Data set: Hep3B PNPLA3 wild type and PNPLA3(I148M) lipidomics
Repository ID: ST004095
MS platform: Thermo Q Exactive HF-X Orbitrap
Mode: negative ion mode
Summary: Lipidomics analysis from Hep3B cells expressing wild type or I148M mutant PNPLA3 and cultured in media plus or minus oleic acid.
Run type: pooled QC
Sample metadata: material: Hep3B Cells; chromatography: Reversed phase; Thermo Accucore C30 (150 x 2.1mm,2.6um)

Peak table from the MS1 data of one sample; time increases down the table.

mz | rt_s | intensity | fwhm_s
551.479 | 611 | 8.9e4 | 19
269.212 | 611 | 5.9e4 | 6
918.548 | 612 | 3.1e5 | 13
866.450 | 612 | 1.4e5 | 6
838.540 | 612 | 9.8e4 | 7
1543.058 | 613 | 1.7e5 | 10
986.535 | 613 | 1.1e5 | 13
280.983 | 613 | 7.8e4 | 15
644.466 | 613 | 6.2e4 | 7
1500.003 | 614 | 1.4e5 | 5
791.545 | 614 | 9.5e4 | 15
674.477 | 615 | 2.6e5 | 8
735.581 | 615 | 1.8e5 | 15
1569.071 | 615 | 8.1e4 | 9
482.336 | 615 | 7.7e4 | 16
1542.053 | 616 | 1.7e5 | 10
439.415 | 616 | 1.6e5 | 28
708.518 | 616 | 1.2e5 | 15
715.612 | 616 | 8.8e4 | 54
816.509 | 616 | 7.4e4 | 10
462.322 | 616 | 6.5e4 | 9
966.470 | 617 | 8.3e4 | 8
748.611 | 618 | 2.7e5 | 17
214.420 | 618 | 2.4e5 | 15
816.655 | 618 | 1.2e5 | 12
1568.068 | 618 | 1.1e5 | 8
927.522 | 618 | 1.0e5 | 4
960.455 | 618 | 1.0e5 | 9
302.828 | 618 | 8.0e4 | 21
684.503 | 618 | 6.4e4 | 6
898.482 | 618 | 2.8e5 | 8
892.466 | 618 | 2.5e5 | 7
1526.021 | 618 | 2.3e5 | 7
815.507 | 618 | 2.1e5 | 10
722.588 | 618 | 1.2e5 | 13
798.651 | 618 | 8.8e4 | 8
727.600 | 619 | 2.1e5 | 17
756.410 | 619 | 1.4e5 | 6
768.681 | 619 | 1.3e5 | 3
694.482 | 619 | 1.2e5 | 7
762.129 | 619 | 1.2e5 | 6
1511.030 | 619 | 1.1e5 | 9
876.496 | 619 | 9.5e4 | 6
831.646 | 619 | 8.2e4 | 12
869.536 | 619 | 7.0e4 | 11
683.611 | 619 | 6.8e4 | 9
1537.048 | 620 | 2.1e5 | 4
803.554 | 620 | 1.5e5 | 23
845.598 | 620 | 1.2e5 | 14
313.238 | 620 | 9.0e4 | 12
495.478 | 620 | 5.4e4 | 11
1094.684 | 621 | 2.1e5 | 9
571.469 | 621 | 1.9e5 | 7
508.473 | 621 | 1.7e5 | 9
484.999 | 621 | 7.0e4 | 7
699.617 | 622 | 1.7e5 | 13
951.522 | 622 | 1.3e5 | 8
544.450 | 622 | 1.1e5 | 7
730.657 | 622 | 8.9e4 | 14
344.979 | 622 | 8.3e4 | 52
285.207 | 622 | 5.9e4 | 11
734.488 | 622 | 4.6e4 | 5
764.603 | 623 | 9.0e4 | 20
709.681 | 623 | 7.9e4 | 6
1555.089 | 623 | 7.0e4 | 10
760.557 | 624 | 2.4e5 | 9
798.537 | 624 | 1.2e5 | 9
474.285 | 624 | 9.4e4 | 9
207.088 | 624 | 7.2e4 | 6
839.613 | 624 | 6.7e4 | 6
1459.151 | 625 | 1.1e5 | 12
714.553 | 625 | 1.1e5 | 6
846.530 | 625 | 8.7e4 | 11
681.615 | 625 | 8.3e4 | 19
219.878 | 625 | 5.2e4 | 7
953.536 | 625 | 1.4e5 | 8
1095.687 | 625 | 1.2e5 | 11
407.169 | 625 | 1.2e5 | 6
796.515 | 625 | 1.0e5 | 9
903.492 | 626 | 2.3e5 | 11
773.467 | 626 | 2.2e5 | 9
271.016 | 626 | 1.5e5 | 10
329.032 | 626 | 1.0e5 | 20
971.478 | 626 | 8.8e4 | 6
210.884 | 626 | 7.9e4 | 9
728.522 | 626 | 7.6e4 | 6
700.621 | 626 | 7.3e4 | 8
440.418 | 626 | 5.4e4 | 10
909.507 | 627 | 3.6e5 | 8
226.978 | 627 | 2.7e5 | 10
795.588 | 627 | 2.3e5 | 14
859.586 | 627 | 1.8e5 | 16
743.634 | 627 | 1.1e5 | 28
577.447 | 627 | 1.1e5 | 4
768.293 | 627 | 1.0e5 | 6
744.596 | 627 | 8.6e4 | 22
212.910 | 627 | 5.4e4 | 4
849.566 | 628 | 2.7e5 | 13
1548.073 | 628 | 2.6e5 | 5
811.583 | 628 | 2.2e5 | 13
773.930 | 628 | 2.0e5 | 8
767.304 | 628 | 2.0e5 | 6
779.840 | 628 | 1.8e5 | 5
823.624 | 628 | 1.6e5 | 11
977.495 | 628 | 1.2e5 | 7
791.552 | 628 | 9.9e4 | 12
239.092 | 628 | 8.7e4 | 8
236.105 | 628 | 8.1e4 | 43
858.506 | 628 | 6.4e4 | 5
856.532 | 629 | 1.3e5 | 7
763.536 | 630 | 3.5e5 | 6
794.556 | 630 | 1.5e5 | 15
743.594 | 630 | 1.5e5 | 20
701.584 | 631 | 2.6e5 | 30
748.512 | 632 | 2.9e5 | 4
1544.086 | 632 | 8.7e4 | 4
831.527 | 633 | 1.8e5 | 10
748.490 | 634 | 2.4e5 | 9
945.511 | 634 | 1.2e5 | 9
1586.107 | 634 | 1.1e5 | 6
748.632 | 634 | 3.6e5 | 5
1518.120 | 634 | 3.3e5 | 8
737.537 | 634 | 2.2e5 | 9
732.625 | 634 | 2.1e5 | 6
862.548 | 634 | 1.5e5 | 11
249.978 | 634 | 1.2e5 | 11
833.601 | 634 | 9.2e4 | 5
495.478 | 634 | 8.0e4 | 7
741.648 | 635 | 3.6e5 | 7
754.574 | 635 | 1.6e5 | 6
1512.092 | 636 | 1.1e5 | 4
817.560 | 637 | 3.5e5 | 10
534.489 | 637 | 3.0e5 | 9
772.516 | 637 | 2.3e5 | 15
764.556 | 637 | 2.0e5 | 8
820.571 | 637 | 1.3e5 | 13
1553.126 | 638 | 3.3e5 | 8
597.485 | 638 | 1.7e5 | 4
481.332 | 639 | 2.1e5 | 18
210.884 | 640 | 8.8e4 | 8
986.534 | 640 | 8.1e4 | 4
843.592 | 641 | 1.2e5 | 7
241.996 | 641 | 7.3e4 | 5
212.881 | 641 | 6.1e4 | 5
344.979 | 641 | 5.9e4 | 4
1656.116 | 641 | 1.7e5 | 4
851.025 | 641 | 7.2e4 | 4
843.381 | 641 | 6.8e4 | 5
212.640 | 641 | 5.6e4 | 4
212.645 | 641 | 4.6e4 | 5
815.651 | 642 | 3.1e5 | 10
701.584 | 642 | 2.4e5 | 9
483.442 | 642 | 1.5e5 | 9
823.547 | 642 | 1.3e5 | 8
977.767 | 642 | 1.1e5 | 4
728.604 | 642 | 1.0e5 | 4
867.546 | 642 | 9.1e4 | 4
737.581 | 642 | 9.0e4 | 10
232.986 | 642 | 8.0e4 | 6
285.207 | 642 | 7.7e4 | 6
730.581 | 642 | 7.7e4 | 9
1486.205 | 642 | 5.7e4 | 4
806.537 | 643 | 3.3e5 | 6
795.518 | 643 | 2.6e5 | 4
771.517 | 643 | 2.0e5 | 7
686.478 | 643 | 1.9e5 | 6
433.330 | 643 | 1.8e5 | 4
914.577 | 643 | 1.8e5 | 4
397.368 | 643 | 1.4e5 | 7
849.565 | 643 | 1.3e5 | 5
873.554 | 643 | 1.0e5 | 9
736.584 | 643 | 9.3e4 | 12
441.395 | 643 | 8.4e4 | 5
743.632 | 643 | 8.1e4 | 4
297.244 | 643 | 6.0e4 | 6
473.283 | 644 | 3.2e5 | 13
475.360 | 644 | 3.0e5 | 6
722.618 | 644 | 2.9e5 | 9
455.410 | 644 | 1.9e5 | 9
339.200 | 644 | 1.7e5 | 8
264.934 | 644 | 1.5e5 | 10
425.400 | 644 | 1.5e5 | 8
545.346 | 644 | 1.2e5 | 4
699.616 | 644 | 1.2e5 | 8
481.462 | 644 | 1.1e5 | 7
267.010 | 644 | 9.9e4 | 6
315.254 | 644 | 9.7e4 | 10
821.533 | 644 | 7.0e4 | 8
473.344 | 645 | 3.4e5 | 5
531.350 | 645 | 3.1e5 | 5
1453.094 | 645 | 2.4e5 | 11
1556.087 | 645 | 2.3e5 | 10
479.351 | 645 | 2.3e5 | 8
511.326 | 645 | 2.2e5 | 4
242.176 | 645 | 1.7e5 | 9
453.431 | 645 | 1.7e5 | 7
1025.252 | 645 | 1.7e5 | 4
553.337 | 645 | 1.4e5 | 5
313.239 | 645 | 1.3e5 | 9
1488.166 | 645 | 1.2e5 | 6
504.355 | 645 | 1.1e5 | 6
269.131 | 645 | 9.7e4 | 5
265.148 | 645 | 9.7e4 | 5
724.494 | 645 | 9.1e4 | 4
797.532 | 646 | 3.2e5 | 6
325.184 | 646 | 3.2e5 | 8
562.229 | 646 | 3.2e5 | 7
659.466 | 646 | 2.8e5 | 7
557.229 | 646 | 2.8e5 | 6
781.632 | 646 | 2.7e5 | 12
822.531 | 646 | 2.1e5 | 7
297.153 | 646 | 2.0e5 | 9
748.608 | 646 | 2.0e5 | 7
439.415 | 646 | 1.9e5 | 8
745.506 | 646 | 1.6e5 | 7
411.384 | 646 | 1.3e5 | 17
579.314 | 646 | 1.1e5 | 4
902.591 | 646 | 1.1e5 | 9
1501.148 | 646 | 8.4e4 | 5
606.510 | 646 | 8.2e4 | 5
1456.058 | 647 | 3.5e5 | 10
734.537 | 647 | 2.8e5 | 4
1447.122 | 647 | 2.1e5 | 4
830.599 | 647 | 2.1e5 | 4
864.557 | 647 | 1.7e5 | 5
735.582 | 647 | 1.7e5 | 12
886.506 | 647 | 1.4e5 | 10
467.447 | 647 | 1.4e5 | 12
785.648 | 647 | 1.4e5 | 10
297.162 | 647 | 1.3e5 | 27
831.648 | 647 | 1.3e5 | 12
474.286 | 647 | 1.0e5 | 12
702.587 | 647 | 9.6e4 | 8
329.233 | 647 | 9.1e4 | 11
474.364 | 647 | 8.9e4 | 6
271.228 | 647 | 6.3e4 | 12
1462.069 | 648 | 3.6e5 | 4
762.899 | 648 | 2.6e5 | 10
1465.073 | 648 | 1.9e5 | 8
756.411 | 648 | 1.8e5 | 10
1568.067 | 648 | 1.7e5 | 10
648.482 | 649 | 3.0e5 | 5
898.483 | 649 | 2.4e5 | 8
1594.084 | 649 | 2.1e5 | 10
482.335 | 649 | 1.0e5 | 12
945.566 | 649 | 8.9e4 | 8
823.533 | 649 | 1.3e5 | 4
762.404 | 650 | 1.7e5 | 5
880.488 | 650 | 1.1e5 | 11
762.573 | 651 | 2.9e5 | 5
892.466 | 651 | 2.1e5 | 6
944.563 | 651 | 1.2e5 | 12
766.519 | 652 | 3.3e5 | 11
768.679 | 652 | 1.7e5 | 4
750.912 | 652 | 1.4e5 | 11
711.653 | 652 | 1.2e5 | 4
912.566 | 653 | 3.1e5 | 14
1582.104 | 653 | 1.7e5 | 13
864.577 | 653 | 1.6e5 | 4
756.556 | 653 | 1.1e5 | 14
214.418 | 655 | 2.9e5 | 8
782.113 | 655 | 2.3e5 | 7
795.014 | 655 | 2.3e5 | 8
713.560 | 655 | 1.7e5 | 11
809.519 | 655 | 1.3e5 | 9
788.938 | 656 | 2.7e5 | 6
1588.056 | 656 | 2.0e5 | 4
776.702 | 656 | 1.8e5 | 10
789.612 | 656 | 2.4e5 | 5
788.099 | 656 | 2.2e5 | 5
834.531 | 656 | 2.1e5 | 8
788.129 | 657 | 2.3e5 | 6
918.480 | 657 | 2.1e5 | 10
741.550 | 657 | 1.3e5 | 8
771.234 | 657 | 1.1e5 | 7
906.503 | 658 | 3.4e5 | 16
1546.085 | 658 | 2.5e5 | 6
1576.079 | 658 | 2.2e5 | 11
776.724 | 658 | 1.7e5 | 10
1570.083 | 659 | 3.0e5 | 9
840.574 | 659 | 2.1e5 | 10
783.905 | 659 | 1.9e5 | 14
826.635 | 661 | 3.5e5 | 7
761.533 | 661 | 2.9e5 | 10
777.146 | 661 | 2.6e5 | 8
1626.093 | 661 | 1.9e5 | 6
302.827 | 661 | 1.5e5 | 18
761.578 | 662 | 1.8e5 | 7
722.536 | 662 | 1.6e5 | 9
802.142 | 662 | 1.6e5 | 4
826.978 | 662 | 1.5e5 | 4
206.640 | 662 | 1.4e5 | 9
776.413 | 664 | 2.6e5 | 18
833.529 | 664 | 2.2e5 | 5
819.679 | 664 | 2.0e5 | 7
771.269 | 664 | 1.8e5 | 16
206.645 | 664 | 1.8e5 | 8
809.230 | 664 | 1.7e5 | 12
956.519 | 664 | 1.6e5 | 7
928.606 | 664 | 1.5e5 | 10
744.547 | 664 | 1.5e5 | 8
1533.084 | 664 | 1.3e5 | 7
782.533 | 664 | 2.1e5 | 6
1420.040 | 665 | 3.6e5 | 8
756.479 | 665 | 2.4e5 | 7
248.973 | 665 | 1.4e5 | 24
685.481 | 666 | 2.4e5 | 8
758.534 | 666 | 2.0e5 | 6
912.521 | 666 | 2.0e5 | 6
935.596 | 666 | 1.5e5 | 5
862.505 | 666 | 1.3e5 | 4
1634.136 | 667 | 2.8e5 | 6
826.996 | 667 | 1.4e5 | 4
214.135 | 667 | 1.2e5 | 24
1446.053 | 670 | 3.1e5 | 11
425.400 | 670 | 1.5e5 | 9
439.415 | 670 | 1.4e5 | 15
1611.138 | 670 | 2.8e5 | 16
1566.072 | 670 | 2.5e5 | 8
1644.110 | 670 | 1.4e5 | 7
856.512 | 671 | 2.8e5 | 9
929.539 | 671 | 2.5e5 | 4
1592.087 | 671 | 2.3e5 | 9
793.558 | 672 | 3.0e5 | 8
1454.021 | 672 | 2.8e5 | 10
689.561 | 672 | 2.7e5 | 10
1574.039 | 672 | 2.3e5 | 7
1601.061 | 673 | 2.7e5 | 11
794.633 | 673 | 2.4e5 | 12
473.282 | 673 | 1.3e5 | 11
732.695 | 674 | 3.2e5 | 6
744.391 | 674 | 3.0e5 | 8
802.974 | 674 | 1.8e5 | 8
727.648 | 674 | 1.2e5 | 8
783.499 | 675 | 2.2e5 | 8
1573.102 | 676 | 2.4e5 | 8
303.233 | 676 | 1.4e5 | 7
764.927 | 677 | 3.5e5 | 10
802.150 | 677 | 2.0e5 | 18
880.598 | 677 | 1.9e5 | 17
899.565 | 677 | 3.2e5 | 10
200.645 | 677 | 1.3e5 | 29
821.534 | 678 | 2.6e5 | 5
771.739 | 678 | 2.2e5 | 7
1526.036 | 678 | 2.1e5 | 7
795.975 | 678 | 2.1e5 | 23
1525.095 | 679 | 3.0e5 | 8
762.598 | 679 | 2.9e5 | 9
802.140 | 679 | 2.4e5 | 11
710.650 | 679 | 2.4e5 | 23
221.394 | 680 | 3.1e5 | 6
221.638 | 680 | 2.7e5 | 5
1015.509 | 680 | 2.5e5 | 5
221.644 | 680 | 2.3e5 | 5
302.831 | 680 | 2.0e5 | 19
895.486 | 680 | 1.7e5 | 6
1634.072 | 681 | 2.7e5 | 6
878.513 | 681 | 2.0e5 | 9
200.640 | 681 | 1.5e5 | 31
311.169 | 682 | 3.0e5 | 38
1513.048 | 682 | 3.0e5 | 6
232.931 | 682 | 2.6e5 | 5
894.482 | 683 | 3.4e5 | 11
226.978 | 684 | 1.8e5 | 3
773.575 | 684 | 1.7e5 | 3
1481.040 | 684 | 1.7e5 | 4
1552.050 | 684 | 1.7e5 | 3
1556.069 | 684 | 1.3e5 | 4
802.473 | 684 | 3.5e5 | 8
815.507 | 684 | 3.0e5 | 7
439.416 | 684 | 1.7e5 | 64
849.549 | 685 | 2.6e5 | 14
1562.127 | 685 | 2.3e5 | 7
932.518 | 685 | 1.7e5 | 11
455.411 | 685 | 1.3e5 | 29
1518.070 | 685 | 9.8e4 | 4
1587.142 | 686 | 2.6e5 | 11
1472.066 | 686 | 2.5e5 | 14
1506.068 | 686 | 2.0e5 | 6
1544.087 | 686 | 1.9e5 | 14
214.422 | 687 | 2.8e5 | 9
858.526 | 688 | 2.9e5 | 7
844.467 | 688 | 1.5e5 | 9
1612.149 | 688 | 1.2e5 | 9
594.511 | 688 | 1.0e5 | 9
1532.092 | 688 | 9.3e4 | 9
397.369 | 688 | 8.1e4 | 19
207.144 | 688 | 6.2e4 | 8
473.283 | 689 | 1.5e5 | 18
734.499 | 689 | 9.0e4 | 15
1446.054 | 689 | 8.7e4 | 9
897.567 | 690 | 3.2e5 | 12
1566.072 | 690 | 8.5e4 | 7
856.511 | 690 | 7.3e4 | 6
1474.073 | 691 | 1.3e5 | 8
938.535 | 691 | 1.2e5 | 17
673.482 | 691 | 7.8e4 | 15
711.654 | 691 | 6.8e4 | 12
295.228 | 691 | 6.3e4 | 8
326.188 | 691 | 6.2e4 | 11
